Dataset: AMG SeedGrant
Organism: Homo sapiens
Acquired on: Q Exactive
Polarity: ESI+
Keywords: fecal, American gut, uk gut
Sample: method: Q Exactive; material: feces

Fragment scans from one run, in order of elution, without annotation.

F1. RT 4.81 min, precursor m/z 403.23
89.0605/1
133.0857/1
149.0232/2
193.0493/27
237.0753/11
339.2306/2
341.0650/3
359.0749/7
367.2232/2
385.0910/17
385.2353/1
403.2297/100

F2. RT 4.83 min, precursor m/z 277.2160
79.0549/11
81.0704/5
93.0704/22
95.0858/12
107.0859/21
109.1013/6
121.1014/29
133.1010/6
135.1168/43
149.1319/23
171.1170/4
200.1362/5
259.2058/6
277.2158/100

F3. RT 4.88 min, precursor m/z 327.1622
89.0602/90
97.1015/9
107.0494/32
121.0648/14
133.0859/81
147.0804/15
177.1120/24
185.0267/31
199.0423/14
225.0584/9
239.0731/9
239.1640/9
309.1515/100
327.1619/68

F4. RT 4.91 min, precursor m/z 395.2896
87.0443/5
87.0922/29
88.0759/5
109.1014/2
133.0857/4
143.1066/5
151.0752/2
245.1902/7
273.1859/7
330.2424/15
359.2684/45
360.2532/8
377.2793/100
395.2896/92

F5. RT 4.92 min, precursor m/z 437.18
89.0601/2
119.0857/2
120.0889/2
133.0858/2
133.1012/2
175.1117/6
235.1326/24
295.1537/2
317.1357/17
377.1566/69
437.1773/100

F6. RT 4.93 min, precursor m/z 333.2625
81.0704/14
85.1017/5
95.0860/19
109.1013/9
113.0963/10
123.1171/11
135.1168/8
137.1323/6
149.1323/8
195.1376/7
243.2096/8
261.2216/11
279.2316/100
297.2418/29

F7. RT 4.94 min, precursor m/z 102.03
79.0184/100
88.0237/65
97.0290/4

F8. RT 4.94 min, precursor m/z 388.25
89.0602/68
133.0859/66
177.1120/26
221.1386/5
239.1486/3
283.1748/5
327.2011/5
371.2272/100
388.2543/10

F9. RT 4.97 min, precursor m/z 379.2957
81.0707/3
89.0600/3
133.0862/3
147.0805/2
151.0754/2
175.0747/3
245.1899/6
255.1740/3
273.1838/5
290.2107/7
344.2581/26
361.2846/100
379.2952/82

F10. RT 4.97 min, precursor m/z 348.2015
81.0705/4
93.0703/14
107.0859/9
109.1015/13
123.0804/3
123.1170/5
133.1012/28
151.1117/74
169.1226/5
211.1327/100
271.1537/20

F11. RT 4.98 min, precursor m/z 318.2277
80.0550/4
89.0603/15
95.0862/8
109.1014/8
133.0863/12
135.1169/7
140.0376/4
201.1638/16
219.1745/24
237.1846/100
247.1705/4
265.1789/18
283.1896/20
301.2003/8

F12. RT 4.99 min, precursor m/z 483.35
89.0602/7
99.0809/3
115.0755/9
117.0912/100
133.0858/8
143.1065/3
175.1327/48
233.1744/19
251.1860/2
291.2164/7
309.2278/4
483.3458/6

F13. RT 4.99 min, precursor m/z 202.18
156.1746/8
174.1852/100
184.1695/37
202.1800/97

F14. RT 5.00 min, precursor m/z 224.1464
77.0059/9
95.0163/22
96.9956/3
115.0577/5
133.0679/100
151.0784/10
155.9747/12
156.9825/9
174.9928/3
177.9561/7
200.9724/24
201.1304/88
219.1408/4
224.1455/3

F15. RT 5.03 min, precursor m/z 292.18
95.0859/100
113.0965/2
155.1065/27
215.1276/55

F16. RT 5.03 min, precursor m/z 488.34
89.0594/3
133.0850/2
161.1313/2
271.2051/12
381.2780/10
399.2888/1
410.3050/12
428.3154/65
470.3254/7
488.3367/100

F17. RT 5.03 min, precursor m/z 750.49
79.0548/3
81.0341/5
83.0497/3
87.0445/2
89.0602/19
91.0548/2
95.0495/3
133.0859/16
143.1066/100
177.1119/6
187.1330/3
275.1855/3
733.4581/8
750.4823/24

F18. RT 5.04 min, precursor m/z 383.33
81.0702/2
95.0859/2
263.1254/3
301.2132/5
323.1458/5
323.1808/3
348.2893/31
365.3159/100
383.3264/6

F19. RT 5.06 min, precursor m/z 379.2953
81.0703/2
89.0603/3
133.0859/3
147.0808/2
175.0755/3
227.1785/2
245.1893/4
255.1736/4
273.1841/7
290.2111/6
344.2581/25
361.2845/100
379.2950/85

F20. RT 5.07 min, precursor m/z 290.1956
81.0704/2
83.0860/3
93.0701/4
95.0859/18
107.0858/6
109.1016/4
135.1168/33
153.1273/100
213.1483/51

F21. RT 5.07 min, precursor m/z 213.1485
79.0548/6
81.0703/9
83.0860/11
88.0762/4
93.0703/27
95.0859/100
97.0653/9
107.0858/23
109.1014/16
135.1168/57
149.1321/8
153.1274/35
195.1380/5
213.1476/5

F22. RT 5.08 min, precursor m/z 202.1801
156.1746/5
174.1852/100
184.1695/35
202.1800/49

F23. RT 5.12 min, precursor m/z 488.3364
89.0602/6
133.0858/4
171.1389/4
177.1126/1
271.2054/11
381.2790/9
410.3051/12
428.3158/57
470.3252/7
488.3369/100

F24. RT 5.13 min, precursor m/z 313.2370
85.0653/17
95.0859/6
99.0808/5
109.1013/7
125.0961/7
133.1012/7
141.1272/14
169.1222/12
189.1120/15
193.1219/7
259.2054/5
277.2159/46
295.2264/100
313.2374/11

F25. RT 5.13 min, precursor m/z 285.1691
79.0550/8
81.0703/10
93.0703/13
95.0861/14
105.0703/17
107.0858/78
119.0858/7
121.1013/15
123.0806/10
123.1170/13
147.1167/81
156.0115/21
165.1273/100
225.1484/89

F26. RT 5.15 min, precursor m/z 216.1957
87.0445/7
156.1747/13
174.1852/100
198.1851/15
216.1957/53

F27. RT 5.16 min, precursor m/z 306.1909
91.0548/5
107.0857/9
109.1014/22
123.1171/5
133.1012/66
149.0966/2
150.0995/5
151.1117/100
169.1222/51
229.1433/75

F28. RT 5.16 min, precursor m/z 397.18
81.0704/1
93.0703/1
95.0859/1
109.1012/1
123.1171/1
135.1170/1
177.1271/1
217.1211/1
277.1411/13
337.1619/23
361.2873/1
379.2533/1
379.2961/4
397.1827/100

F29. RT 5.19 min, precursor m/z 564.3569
87.0445/13
89.0602/94
131.0702/6
133.0859/100
171.1378/5
175.0963/4
177.1119/40
221.1376/10
229.1586/4
247.1693/5
283.1741/6
503.3062/4
547.3316/62
564.3650/33

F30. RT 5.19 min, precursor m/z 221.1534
81.0704/11
95.0859/14
105.0701/12
109.0651/56
113.0965/21
119.0860/10
123.0803/8
127.0753/7
143.0856/7
161.1322/22
175.1481/40
185.1322/37
203.1429/59
221.1534/100

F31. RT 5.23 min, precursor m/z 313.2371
85.0653/5
99.0808/9
109.1015/4
133.1011/4
135.1168/4
141.1273/13
147.1169/4
151.1116/4
163.1115/5
169.1221/13
259.2059/4
277.2159/42
295.2264/100
313.2372/4

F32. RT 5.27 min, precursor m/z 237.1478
93.0703/8
95.0495/6
105.0700/4
107.0858/8
117.0700/4
119.0857/12
121.0650/9
131.0852/6
133.1008/7
135.0804/8
135.1168/11
159.1166/13
177.1272/100
237.1468/38

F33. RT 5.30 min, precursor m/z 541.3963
87.0450/6
89.0602/12
101.0966/3
115.0760/8
117.0912/100
133.0862/9
175.1327/48
177.1133/5
233.1747/22
242.1840/2
251.1864/2
291.2165/5
541.3904/3

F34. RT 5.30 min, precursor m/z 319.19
125.0963/6
149.0960/12
165.0909/100
177.0910/10
189.0910/6
203.1064/25
205.1217/5
273.1479/8
273.1838/8
283.1689/40
291.1588/8
301.1796/67
301.2139/6
319.1892/47

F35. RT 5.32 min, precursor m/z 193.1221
81.0705/10
91.0546/12
93.0704/8
95.0858/10
105.0702/27
119.0858/23
133.1008/58
137.0597/24
147.1167/78
151.0751/9
165.1279/8
175.1111/20
175.1484/20
193.1221/100

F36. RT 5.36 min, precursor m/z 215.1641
81.0705/43
83.0861/5
85.0655/3
91.0548/3
95.0860/100
97.1015/5
107.0861/3
109.1014/22
121.1012/11
137.1326/8
151.1482/45
161.1325/14
179.1427/27
215.1613/5

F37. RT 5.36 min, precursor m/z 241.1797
79.0548/27
81.0708/14
93.0704/46
95.0863/17
99.0813/15
109.1020/12
121.1013/58
127.1118/24
135.1171/11
163.1489/11
177.1645/13
195.1749/17
223.1698/32
241.1790/100

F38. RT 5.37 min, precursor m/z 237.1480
91.0547/18
93.0703/27
95.0495/43
107.0859/22
117.0701/16
119.0858/23
121.0650/25
131.0855/17
133.1011/25
135.0804/17
135.1167/29
159.1167/44
177.1272/100
237.1472/71

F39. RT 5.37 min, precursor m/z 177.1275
91.0545/23
93.0705/28
95.0494/31
95.0860/28
105.0705/15
107.0862/16
117.0703/30
119.0857/34
121.0653/21
131.0853/33
135.1167/22
149.0232/26
159.1168/52
177.1272/100

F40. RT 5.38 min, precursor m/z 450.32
89.0601/6
111.0807/19
119.0856/8
133.1012/11
158.0816/6
175.1482/29
193.1590/22
253.1793/25
313.2006/24
321.2555/6
339.2675/13
373.2220/12
414.3000/100
432.3129/15

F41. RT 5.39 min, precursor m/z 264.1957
121.0650/100
127.1116/4
138.0913/76
264.1956/47

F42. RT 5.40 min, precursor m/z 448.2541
91.0546/10
119.0858/19
131.0856/8
133.1011/100
173.1322/43
191.1427/68
225.1117/8
251.1637/31
285.1323/15
311.1483/13
311.1850/46
371.1679/6
371.2064/43
412.2852/6

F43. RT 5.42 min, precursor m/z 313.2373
81.0705/10
93.0705/8
95.0859/12
99.0807/8
111.0809/8
121.1013/11
133.1011/17
135.1170/8
147.1171/9
175.1118/7
193.1223/10
249.2214/10
277.2159/57
295.2263/100

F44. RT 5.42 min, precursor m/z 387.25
97.0630/7
109.0628/6
145.0986/3
147.1141/4
199.1482/3
209.1326/4
227.1438/2
305.2270/5
311.1990/3
323.2366/58
333.2212/9
351.2313/27
369.2421/100
387.2525/21

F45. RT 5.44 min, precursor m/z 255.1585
81.0704/23
85.0654/15
93.0704/17
95.0860/37
107.0856/13
109.1019/12
121.1014/14
135.1168/51
149.1325/19
177.1272/25
181.0861/28
195.1377/79
199.0963/78
255.1572/100

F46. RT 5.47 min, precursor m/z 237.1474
91.0545/4
93.0704/7
95.0495/12
95.0860/6
119.0856/7
121.0645/11
121.1014/4
131.0856/6
133.1011/10
135.1168/13
159.1165/13
177.1275/35
219.1381/5
237.1464/100

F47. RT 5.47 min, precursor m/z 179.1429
81.0704/21
91.0545/5
93.0704/7
95.0860/50
105.0698/11
107.0859/6
109.1015/13
119.0859/14
121.1013/14
133.1006/10
135.1167/9
155.9745/14
161.1324/44
179.1429/100

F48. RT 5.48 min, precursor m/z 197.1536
81.0704/46
83.0861/8
95.0859/100
105.0702/5
107.0858/4
109.1014/24
119.0857/7
121.1012/7
137.0961/3
151.1481/44
155.9742/3
161.1324/23
179.1429/27
197.1532/12

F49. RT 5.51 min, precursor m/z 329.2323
81.0705/7
93.0704/5
95.0859/6
107.0857/6
109.1015/5
121.1015/7
149.1323/10
163.1112/4
167.1065/4
257.1897/8
265.2160/12
275.2003/47
293.2107/100
311.2214/38

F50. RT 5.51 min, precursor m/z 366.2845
89.0603/3
171.1378/100
172.1411/57
321.2274/20
366.2845/36

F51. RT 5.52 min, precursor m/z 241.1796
81.0704/10
93.0702/3
95.0859/4
107.0858/3
111.0443/3
121.1013/5
123.1169/8
141.1272/40
163.1479/3
177.1636/6
181.1585/32
199.1691/4
223.1689/4
241.1795/100

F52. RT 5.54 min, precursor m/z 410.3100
89.0603/3
133.0860/3
171.1378/100
172.1411/54
365.2532/11
410.3091/54

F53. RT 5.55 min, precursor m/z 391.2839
113.1328/2
149.0232/100
159.1167/2
161.1324/3
167.0337/25
215.1792/3
279.1587/2
309.2569/9
319.2413/3
327.2676/17
337.2520/11
355.2626/36
373.2733/36
391.2840/10

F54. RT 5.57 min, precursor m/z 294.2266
171.1378/100
227.1099/3
276.2037/11

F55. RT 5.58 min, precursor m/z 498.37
89.0602/9
133.0859/7
171.1378/100
172.1411/56
177.1119/2
453.3051/3
498.3641/13

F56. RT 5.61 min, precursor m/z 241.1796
81.0704/11
95.0859/4
107.0857/4
111.0443/3
121.1013/7
123.1171/7
135.1167/4
141.1273/38
163.1477/3
177.1635/8
181.1585/33
199.1690/4
223.1694/5
241.1795/100

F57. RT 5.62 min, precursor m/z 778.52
87.0446/2
89.0602/16
133.0859/14
171.1378/100
177.1119/6
215.1640/3
303.2162/3
761.4880/7
778.5144/22

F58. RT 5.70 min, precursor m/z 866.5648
81.0341/3
87.0445/4
89.0602/19
133.0859/16
171.1378/100
177.1118/6
215.1639/4
303.2157/3
849.5416/5
866.5671/31

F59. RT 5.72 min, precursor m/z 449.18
89.0602/2
133.0860/3
171.1378/15
269.2087/11
351.2138/100
369.2242/3
449.1808/21

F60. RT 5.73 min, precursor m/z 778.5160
81.0340/3
87.0446/3
89.0602/15
133.0858/15
171.1378/100
177.1119/6
215.1642/3
303.2165/3
761.4869/8
778.5149/27
